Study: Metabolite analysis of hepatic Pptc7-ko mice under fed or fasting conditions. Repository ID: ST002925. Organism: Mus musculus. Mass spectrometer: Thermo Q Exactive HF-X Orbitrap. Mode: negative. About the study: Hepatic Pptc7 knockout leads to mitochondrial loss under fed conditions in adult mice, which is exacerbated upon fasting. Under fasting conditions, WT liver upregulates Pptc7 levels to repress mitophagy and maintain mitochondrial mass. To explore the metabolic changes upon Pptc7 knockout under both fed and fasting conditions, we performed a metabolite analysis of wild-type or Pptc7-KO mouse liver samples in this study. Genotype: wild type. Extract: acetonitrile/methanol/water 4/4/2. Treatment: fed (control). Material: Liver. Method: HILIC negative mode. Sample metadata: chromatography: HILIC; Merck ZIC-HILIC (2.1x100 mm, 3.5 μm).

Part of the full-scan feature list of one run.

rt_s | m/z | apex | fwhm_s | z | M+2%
268 | 120.9954 | 1.2e6 | 15 | - | -
268 | 105.0433 | 5.6e5 | 56 | - | -
268 | 91.0291 | 8.2e5 | 3 | - | -
268 | 87.0441 | 6.3e5 | 49 | - | -
269 | 199.0272 | 8.0e5 | 53 | - | -
269 | 277.0049 | 1.6e6 | 54 | - | -
269 | 131.0340 | 5.8e5 | 57 | - | -
270 | 120.9954 | 1.2e6 | 2 | - | -
270 | 274.1657 | 8.5e5 | 18 | - | -
271 | 101.0234 | 1.2e6 | 95 | - | -
271 | 91.0291 | 9.0e5 | 6 | - | -
272 | 116.0243 | 1.5e6 | 2 | - | -
273 | 188.0169 | 3.6e6 | 58 | 1 | -
273 | 85.0033 | 1.8e6 | 24 | - | -
273 | 93.0084 | 1.2e6 | 38 | - | -
273 | 165.0185 | 1.0e6 | 53 | - | -
273 | 135.9700 | 1.9e6 | 5 | - | -
273 | 229.0689 | 1.0e6 | 44 | - | -
274 | 185.0424 | 3.5e6 | 59 | - | -
274 | 328.9635 | 9.8e5 | 69 | - | -
274 | 358.9550 | 5.1e5 | 39 | - | -
276 | 135.9700 | 2.0e6 | 3 | - | -
276 | 87.0077 | 1.8e6 | 42 | - | -
282 | 295.0667 | 3.7e6 | 45 | - | -
282 | 252.9351 | 3.1e6 | 21 | 1 | -
282 | 277.0562 | 1.7e6 | 45 | 1 | -
282 | 85.0032 | 1.6e6 | 5 | - | -
282 | 85.0284 | 1.3e6 | 71 | - | -
282 | 255.0118 | 1.0e6 | 63 | - | -
282 | 169.8487 | 8.7e5 | 29 | - | -
282 | 175.0240 | 5.5e5 | 54 | - | -
282 | 115.0026 | 5.4e5 | 61 | - | -
282 | 222.7642 | 4.9e5 | 26 | - | -
282 | 233.0298 | 4.2e6 | 64 | - | -
282 | 80.8687 | 9.0e5 | 17 | - | -
282 | 167.8507 | 6.5e5 | 28 | - | -
282 | 80.9638 | 5.2e5 | 17 | - | -
283 | 116.9275 | 2.7e6 | 11 | - | -
285 | 71.0127 | 3.4e6 | 73 | - | -
285 | 188.9854 | 4.7e5 | 56 | - | -
285 | 145.0133 | 2.0e6 | 65 | - | -
285 | 135.9700 | 1.9e6 | 12 | - | -
285 | 163.8956 | 1.2e6 | 21 | - | -
285 | 93.0084 | 1.2e6 | 29 | - | -
285 | 273.9470 | 8.5e5 | 20 | - | -
286 | 254.9330 | 3.2e6 | 21 | 1 | -
286 | 85.0033 | 1.8e6 | 3 | - | -
286 | 116.0244 | 1.6e6 | 21 | - | -
286 | 271.9491 | 9.1e5 | 20 | - | -
286 | 165.8936 | 1.2e6 | 21 | - | -
287 | 144.0010 | 1.1e6 | 58 | - | -
287 | 365.0357 | 7.3e5 | 34 | - | -
288 | 124.9870 | 6.0e5 | 48 | - | -
290 | 91.0291 | 7.9e5 | 3 | - | -
290 | 181.0111 | 7.5e5 | 54 | - | -
291 | 284.9737 | 5.3e5 | 52 | - | -
291 | 347.0253 | 2.7e6 | 40 | - | -
293 | 116.9275 | 2.4e6 | 2 | - | -
293 | 91.0291 | 9.6e5 | 9 | - | -
293 | 174.0116 | 9.4e5 | 47 | - | -
294 | 250.9863 | 5.0e5 | 62 | - | -
294 | 94.0288 | 6.2e5 | 59 | - | -
295 | 83.0128 | 1.1e6 | 65 | - | -
296 | 116.0243 | 1.5e6 | 3 | - | -
296 | 103.1058 | 6.0e5 | 28 | - | -
296 | 130.0217 | 5.5e5 | 60 | - | -
299 | 85.9985 | 8.1e5 | 350 | - | -
300 | 85.0033 | 1.8e6 | 37 | - | -
301 | 116.0244 | 1.6e6 | 7 | 1 | -
302 | 216.0145 | 5.2e5 | 54 | - | -
306 | 116.9275 | 2.7e6 | 85 | - | -
307 | 135.9700 | 2.1e6 | 13 | - | -
307 | 119.9751 | 1.7e6 | 62 | - | -
308 | 166.1539 | 5.7e5 | 18 | - | -
311 | 91.0291 | 9.5e5 | 4 | - | -
312 | 337.0775 | 7.1e5 | 27 | - | -
312 | 165.8785 | 6.5e5 | 13 | - | -
313 | 168.0129 | 2.2e6 | 42 | - | -
313 | 140.9076 | 6.2e5 | 34 | - | -
313 | 154.8759 | 5.2e5 | 34 | - | -
313 | 135.9700 | 2.1e6 | 6 | - | -
314 | 301.0050 | 1.9e6 | 21 | 1 | -
314 | 223.0275 | 1.4e6 | 16 | - | -
314 | 206.0664 | 1.9e6 | 20 | - | -
314 | 116.0244 | 1.5e6 | 8 | 1 | -
314 | 267.1083 | 8.7e5 | 29 | - | -
314 | 516.2803 | 5.8e5 | 8 | - | -
314 | 250.9950 | 5.4e5 | 40 | - | -
316 | 226.0563 | 1.2e6 | 17 | - | -
317 | 199.0372 | 6.4e5 | 16 | - | -
317 | 87.0077 | 1.3e6 | 91 | - | -
318 | 167.0203 | 2.2e6 | 42 | - | -
318 | 104.0424 | 1.2e6 | 12 | - | -
319 | 116.0244 | 1.6e6 | 4 | - | -
319 | 315.1745 | 7.6e5 | 17 | - | -
320 | 91.0291 | 8.7e5 | 9 | - | -
321 | 93.0084 | 1.2e6 | 24 | - | -
321 | 516.2812 | 6.6e5 | 6 | - | -
322 | 135.9700 | 2.3e6 | 17 | - | -
323 | 130.0863 | 4.9e5 | 48 | - | -
328 | 433.1535 | 1.5e6 | 42 | - | -
332 | 91.0291 | 9.4e5 | 4 | - | -
333 | 93.0084 | 1.2e6 | 10 | - | -
334 | 116.0244 | 1.6e6 | 11 | - | -
334 | 91.0291 | 1.0e6 | 6 | - | -
338 | 516.2874 | 1.2e6 | 16 | - | -
340 | 116.0244 | 1.7e6 | 6 | - | -
341 | 91.0291 | 9.7e5 | 2 | - | -
341 | 122.9747 | 6.9e5 | 89 | - | -
341 | 85.0033 | 1.9e6 | 82 | - | -
347 | 91.0291 | 8.7e5 | 6 | - | -
348 | 177.0396 | 2.6e6 | 18 | - | -
348 | 159.9644 | 7.0e5 | 277 | - | -
352 | 124.0006 | 1.8e6 | 97 | - | -
352 | 91.0291 | 9.0e5 | 6 | - | -
354 | 596.2875 | 1.8e6 | 56 | - | -
355 | 116.0244 | 1.7e6 | 3 | - | -
355 | 244.8968 | 1.0e6 | 82 | - | -
355 | 91.0291 | 8.8e5 | 5 | - | -
356 | 746.5134 | 6.6e5 | 21 | 1 | -
357 | 140.9074 | 6.2e5 | 4 | - | -
357 | 154.8757 | 5.4e5 | 4 | - | -
358 | 151.0252 | 6.8e5 | 35 | - | -
362 | 124.0006 | 1.6e6 | 9 | - | -
362 | 91.0291 | 9.7e5 | 10 | - | -
363 | 116.0244 | 1.6e6 | 11 | - | -
366 | 158.0813 | 1.8e6 | 76 | - | -
366 | 722.5131 | 9.2e5 | 22 | - | -
366 | 517.2832 | 4.8e5 | 47 | - | -
369 | 124.0006 | 1.7e6 | 14 | - | -
369 | 116.0244 | 1.6e6 | 3 | 1 | -
369 | 597.2907 | 6.5e5 | 53 | - | -
373 | 190.0536 | 2.0e6 | 21 | 1 | -
373 | 191.0190 | 1.2e6 | 103 | - | -
373 | 786.5079 | 6.1e5 | 15 | 1 | -
373 | 530.2789 | 6.0e5 | 48 | - | -
377 | 91.0291 | 9.2e5 | 10 | - | -
379 | 116.9275 | 2.0e6 | 11 | - | -
380 | 91.0291 | 9.0e5 | 3 | - | -
381 | 765.5261 | 3.4e6 | 25 | - | -
381 | 135.9700 | 2.7e6 | 72 | - | -
382 | 93.0084 | 1.3e6 | 49 | - | -
382 | 116.9334 | 8.4e5 | 12 | - | -
384 | 516.2886 | 1.3e6 | 20 | - | -
384 | 846.5229 | 4.7e5 | 26 | - | -
386 | 98.0237 | 1.3e6 | 16 | - | -
386 | 91.0291 | 9.9e5 | 8 | - | -
387 | 84.9501 | 2.8e6 | 137 | - | -
387 | 116.0244 | 1.7e6 | 13 | 1 | -
387 | 760.4924 | 2.3e6 | 17 | - | -
387 | 844.5111 | 1.9e6 | 18 | - | -
387 | 848.5401 | 7.0e5 | 17 | 1 | -
388 | 119.9750 | 1.7e6 | 10 | - | -
390 | 845.5142 | 9.8e5 | 13 | - | -
390 | 162.9815 | 1.7e6 | 367 | - | -
390 | 761.4959 | 9.8e5 | 16 | - | -
392 | 91.0291 | 9.0e5 | 3 | - | -
393 | 116.9275 | 2.0e6 | 5 | - | -
393 | 98.0237 | 1.6e6 | 4 | - | -
393 | 93.0084 | 1.2e6 | 31 | - | -
394 | 197.0309 | 1.7e6 | 31 | 1 | -
396 | 736.4924 | 2.2e6 | 16 | 1 | -
396 | 98.0237 | 1.3e6 | 2 | - | -
397 | 179.0342 | 7.8e5 | 65 | - | -
398 | 204.0659 | 7.8e5 | 22 | - | -
399 | 116.9275 | 1.8e6 | 6 | - | -
399 | 119.9750 | 1.7e6 | 23 | - | -
399 | 98.0237 | 1.3e6 | 24 | - | -
399 | 91.0291 | 8.9e5 | 11 | - | -
399 | 820.5113 | 6.8e5 | 16 | - | -
399 | 156.0656 | 5.7e5 | 14 | - | -
401 | 141.1230 | 6.1e5 | 6 | - | -
401 | 232.6944 | 5.1e5 | 11 | - | -
401 | 155.1241 | 5.2e5 | 6 | - | -
402 | 740.5227 | 4.1e6 | 13 | - | -
402 | 116.9275 | 1.8e6 | 20 | - | -
402 | 371.8680 | 1.0e6 | 96 | - | -
404 | 741.5269 | 1.8e6 | 11 | - | -
404 | 372.8648 | 6.8e5 | 96 | - | -
405 | 147.0788 | 4.8e5 | 11 | - | -
406 | 135.9700 | 2.1e6 | 3 | - | -
406 | 742.5390 | 3.8e6 | 9 | 1 | 17
406 | 712.4923 | 1.7e6 | 8 | 1 | -
406 | 796.5109 | 6.2e5 | 8 | 1 | -
407 | 717.5256 | 5.2e5 | 7 | - | -
408 | 156.0042 | 1.3e6 | 341 | - | -
408 | 430.8351 | 7.5e5 | 97 | - | -
409 | 135.9700 | 2.1e6 | 5 | - | -
409 | 116.0244 | 1.6e6 | 19 | - | -
409 | 136.9903 | 1.3e6 | 56 | - | -
409 | 87.0077 | 1.2e6 | 18 | - | -
409 | 140.9076 | 8.9e5 | 16 | - | -
409 | 146.8497 | 7.6e5 | 15 | - | -
409 | 154.8759 | 6.5e5 | 15 | - | -
409 | 305.0228 | 1.2e6 | 34 | - | -
409 | 91.0291 | 1.0e6 | 6 | - | -
409 | 208.9339 | 5.2e5 | 63 | - | -
410 | 85.0033 | 1.6e6 | 8 | - | -
410 | 157.0050 | 7.1e5 | 292 | - | -
411 | 103.0390 | 2.0e6 | 8 | - | -
411 | 237.0910 | 1.6e6 | 20 | - | -
411 | 256.0193 | 8.7e5 | 76 | - | -
411 | 500.2781 | 6.0e5 | 37 | - | -
411 | 209.0450 | 5.0e5 | 33 | - | -
414 | 156.0004 | 2.8e6 | 339 | - | -
414 | 136.9903 | 1.4e6 | 22 | - | -
414 | 148.9692 | 7.9e5 | 37 | - | -
414 | 225.9940 | 4.7e5 | 30 | - | -
414 | 156.9976 | 1.8e6 | 338 | - | -
414 | 313.9307 | 9.0e5 | 35 | - | -
415 | 124.0006 | 2.3e6 | 31 | - | -
415 | 91.0291 | 8.6e5 | 3 | - | -
415 | 524.2782 | 7.6e5 | 36 | - | -
416 | 235.9532 | 3.2e6 | 44 | - | -
416 | 349.0763 | 9.8e5 | 7 | - | -
416 | 167.9309 | 7.2e5 | 23 | - | -
417 | 194.9877 | 5.5e5 | 38 | - | -
418 | 176.0378 | 1.3e6 | 29 | - | -
418 | 922.5788 | 5.5e5 | 15 | - | -
418 | 946.5790 | 8.4e5 | 8 | 1 | 24
418 | 155.9460 | 6.8e5 | 40 | - | -
419 | 173.9567 | 4.2e6 | 29 | 1 | -
419 | 174.9539 | 2.9e6 | 29 | - | -
419 | 233.9776 | 6.8e5 | 23 | - | -
419 | 156.9432 | 5.7e5 | 26 | - | -
420 | 103.0390 | 1.8e6 | 2 | - | -
421 | 134.0462 | 1.1e6 | 58 | - | -
421 | 892.6067 | 3.9e6 | 7 | 1 | 24
421 | 890.5917 | 2.2e6 | 7 | 1 | -
421 | 909.5495 | 2.0e6 | 6 | 1 | -
421 | 452.2780 | 1.4e6 | 27 | - | -
421 | 480.3093 | 7.7e5 | 23 | - | -
422 | 71.0127 | 1.9e6 | 41 | - | -
422 | 192.0330 | 5.0e5 | 14 | - | -
422 | 103.0390 | 2.0e6 | 11 | - | -
422 | 123.9010 | 1.5e6 | 21 | - | -
423 | 790.5365 | 2.4e6 | 7 | 1 | 21
423 | 881.5187 | 2.2e6 | 5 | 1 | -
423 | 847.5602 | 1.7e6 | 7 | 1 | 28
423 | 170.9960 | 1.6e6 | 15 | - | -
423 | 87.0077 | 1.2e6 | 3 | - | -
423 | 867.5491 | 8.4e5 | 8 | - | -
423 | 485.2823 | 8.3e5 | 19 | - | -
423 | 339.0781 | 7.0e5 | 22 | - | -
423 | 794.5711 | 7.0e5 | 8 | - | -
423 | 889.5729 | 5.9e5 | 7 | - | -
423 | 229.1553 | 1.3e6 | 7 | 1 | -
423 | 871.5365 | 7.4e5 | 5 | 1 | -
423 | 175.0239 | 6.9e5 | 11 | - | -
423 | 336.0392 | 4.8e5 | 8 | - | -
423 | 473.2821 | 4.7e5 | 15 | 1 | -
424 | 162.0221 | 4.4e6 | 11 | 1 | -
424 | 766.5394 | 2.6e6 | 6 | 1 | -
424 | 147.0289 | 7.3e5 | 54 | - | -
424 | 293.1756 | 5.4e5 | 10 | - | -
424 | 838.5604 | 3.1e6 | 7 | 1 | -
424 | 870.6184 | 2.1e6 | 7 | 1 | 24
424 | 823.5611 | 1.5e6 | 6 | 1 | -
424 | 144.0009 | 1.2e6 | 10 | 1 | -
424 | 843.5495 | 1.1e6 | 6 | - | -
424 | 855.5031 | 8.3e5 | 4 | 1 | -
425 | 145.0497 | 2.1e6 | 18 | 1 | -
425 | 98.0237 | 1.3e6 | 9 | - | -
425 | 146.0271 | 1.2e6 | 11 | - | -
425 | 137.9856 | 1.0e6 | 63 | - | -
425 | 91.0291 | 9.4e5 | 8 | - | -
425 | 827.5941 | 7.6e5 | 6 | 1 | -
425 | 740.5240 | 6.3e5 | 7 | 1 | -
425 | 174.0116 | 6.3e5 | 14 | - | -
425 | 825.5751 | 6.1e5 | 6 | - | -
426 | 770.5707 | 1.3e6 | 6 | 1 | 20
426 | 768.5537 | 1.2e6 | 6 | 1 | -
426 | 830.5912 | 6.8e5 | 6 | 1 | 26
427 | 744.5530 | 2.0e6 | 6 | 1 | 12
427 | 799.5612 | 3.9e6 | 5 | 1 | -
427 | 861.5495 | 3.5e6 | 3 | 1 | 16
427 | 819.5502 | 2.2e6 | 6 | 1 | -
427 | 860.5366 | 1.7e6 | 5 | - | -
427 | 802.5590 | 1.1e6 | 5 | 1 | -
427 | 788.5458 | 9.3e5 | 5 | 1 | -
427 | 155.8733 | 7.3e5 | 17 | - | -
428 | 790.5625 | 3.2e6 | 5 | 1 | -
428 | 898.5792 | 2.0e6 | 6 | 1 | -
428 | 926.6108 | 5.1e5 | 9 | 1 | -
428 | 831.5045 | 4.7e5 | 4 | 1 | -
428 | 792.5768 | 2.2e6 | 5 | 1 | -
428 | 147.9456 | 8.1e5 | 63 | - | -
430 | 234.9212 | 1.5e6 | 8 | - | -
430 | 370.8685 | 1.1e6 | 7 | 1 | -
430 | 208.9340 | 5.8e5 | 8 | - | -
430 | 135.0303 | 5.0e5 | 6 | - | -
430 | 312.8984 | 5.0e5 | 8 | - | -
430 | 310.9019 | 3.8e6 | 7 | - | -
430 | 292.8913 | 3.2e6 | 6 | - | -
430 | 235.9533 | 2.4e6 | 9 | - | -
430 | 292.9457 | 2.2e6 | 7 | - | -
430 | 233.9238 | 2.1e6 | 8 | 1 | 8
430 | 349.0763 | 1.9e6 | 4 | 1 | -
430 | 311.9014 | 7.9e5 | 7 | - | -
430 | 293.8908 | 6.7e5 | 6 | - | -
430 | 352.0507 | 4.9e5 | 5 | - | -
431 | 256.0193 | 8.3e5 | 13 | - | -
431 | 313.9307 | 6.1e5 | 8 | - | -
431 | 148.9056 | 6.0e5 | 19 | - | -
431 | 141.1232 | 6.9e5 | 5 | - | -
431 | 146.8495 | 6.3e5 | 6 | - | -
431 | 314.8734 | 4.8e5 | 7 | 1 | -
431 | 147.0790 | 4.8e5 | 6 | - | -
432 | 141.0458 | 6.5e5 | 12 | - | -
433 | 314.9277 | 2.5e6 | 8 | - | -
433 | 374.8943 | 1.1e6 | 7 | - | -
433 | 434.8611 | 8.0e5 | 7 | 1 | -
433 | 414.8870 | 6.7e5 | 8 | 1 | 23
434 | 124.0006 | 2.6e6 | 27 | - | -
434 | 254.9607 | 2.1e6 | 10 | - | -
434 | 336.9095 | 7.8e5 | 9 | 1 | -
434 | 396.9306 | 7.4e5 | 8 | 1 | -
434 | 116.9714 | 6.6e5 | 8 | - | -
434 | 305.0125 | 6.3e5 | 13 | - | -
434 | 254.9063 | 5.3e5 | 8 | - | -
434 | 336.9638 | 5.1e5 | 9 | - | -
434 | 244.8968 | 5.5e5 | 9 | - | -
435 | 119.9460 | 6.7e5 | 11 | - | -
436 | 225.9941 | 6.6e5 | 10 | - | -
436 | 254.9486 | 5.3e5 | 9 | - | -
436 | 111.0077 | 9.6e5 | 11 | - | -
438 | 305.0229 | 2.3e6 | 12 | 1 | -
438 | 135.9701 | 1.9e6 | 6 | - | -
438 | 114.9353 | 1.8e6 | 26 | - | -
438 | 220.5094 | 1.1e6 | 4 | 2 | -
438 | 219.9770 | 9.5e5 | 8 | - | -
438 | 387.0261 | 8.8e5 | 8 | - | -
438 | 320.9969 | 5.6e5 | 11 | - | -
438 | 236.9920 | 5.3e5 | 9 | - | -
438 | 912.5753 | 5.3e5 | 2 | 1 | -
438 | 68.0131 | 1.0e6 | 310 | - | -
438 | 116.9334 | 9.2e5 | 21 | - | -
438 | 203.9994 | 4.9e5 | 8 | - | -
439 | 116.0244 | 2.4e6 | 29 | - | -
439 | 102.0186 | 1.0e6 | 12 | - | -
439 | 271.9403 | 8.3e5 | 12 | - | -
439 | 381.0090 | 8.2e5 | 6 | 1 | -
439 | 140.9851 | 7.8e5 | 2 | - | -
440 | 888.5755 | 8.8e5 | 3 | 1 | -
440 | 238.9478 | 4.9e5 | 15 | - | -
441 | 399.1658 | 1.4e6 | 4 | 1 | -
441 | 102.0186 | 1.4e6 | 2 | - | -
441 | 862.5607 | 1.0e6 | 4 | 1 | -
441 | 867.5492 | 9.7e5 | 4 | 1 | -
441 | 794.5713 | 9.0e5 | 3 | 1 | 14
441 | 374.2447 | 8.8e5 | 26 | - | -
441 | 847.5603 | 8.1e5 | 3 | 1 | 27
441 | 158.9881 | 7.0e5 | 34 | - | -
442 | 790.5389 | 2.5e6 | 3 | 1 | 26
442 | 946.5790 | 1.7e6 | 3 | 1 | 30
442 | 218.9578 | 1.6e6 | 17 | - | -
442 | 190.0351 | 1.4e6 | 11 | - | -
442 | 134.0462 | 1.1e6 | 8 | - | -
442 | 236.9708 | 1.0e6 | 12 | - | -
442 | 137.9856 | 6.8e5 | 4 | - | -
442 | 146.0272 | 4.7e5 | 4 | - | -
442 | 151.0603 | 3.3e6 | 8 | 1 | -
442 | 234.9755 | 3.0e6 | 12 | - | -
442 | 79.9563 | 1.5e6 | 7 | - | -
442 | 184.0095 | 1.1e6 | 28 | - | -
442 | 125.9899 | 7.8e5 | 6 | - | -
442 | 295.1297 | 7.0e5 | 5 | 1 | -
442 | 106.9798 | 6.9e5 | 7 | - | -
443 | 838.5608 | 2.2e6 | 4 | 1 | -
443 | 766.5391 | 1.9e6 | 3 | 1 | 25
443 | 922.5797 | 1.0e6 | 3 | 1 | 24
443 | 140.9851 | 7.4e5 | 4 | - | -
443 | 823.5604 | 6.6e5 | 3 | 1 | -
443 | 843.5504 | 6.4e5 | 3 | 1 | 25
443 | 206.9940 | 4.7e5 | 12 | - | -
443 | 146.8496 | 5.8e5 | 5 | - | -
444 | 141.1231 | 1.2e6 | 8 | - | -
445 | 209.9685 | 3.1e6 | 8 | - | -
445 | 770.5695 | 5.2e5 | 4 | 1 | -
445 | 102.0186 | 1.4e6 | 7 | - | -
445 | 174.0012 | 6.0e5 | 8 | - | -
446 | 742.5396 | 3.0e6 | 3 | 1 | 27
446 | 814.5608 | 2.9e6 | 4 | 1 | -
446 | 229.0438 | 2.5e6 | 6 | 1 | -
446 | 226.0120 | 2.5e6 | 13 | 1 | -
446 | 140.9074 | 1.9e6 | 8 | - | -
446 | 898.5796 | 1.4e6 | 3 | 1 | -
446 | 819.5502 | 1.0e6 | 3 | 1 | -
446 | 188.0922 | 1.0e6 | 7 | - | -
446 | 799.5607 | 8.3e5 | 3 | 1 | 28
446 | 133.0497 | 8.1e5 | 7 | - | -
446 | 141.1266 | 7.3e5 | 2 | - | -
446 | 74.0237 | 5.5e5 | 40 | - | -
446 | 318.0828 | 5.2e5 | 8 | - | -
446 | 134.0462 | 1.2e6 | 5 | - | -
446 | 325.1073 | 5.6e5 | 5 | - | -
447 | 141.0468 | 7.7e5 | 15 | - | -
448 | 790.5609 | 1.5e6 | 4 | 1 | -
448 | 124.0006 | 2.0e6 | 20 | - | -
448 | 792.5755 | 1.2e6 | 4 | 1 | -
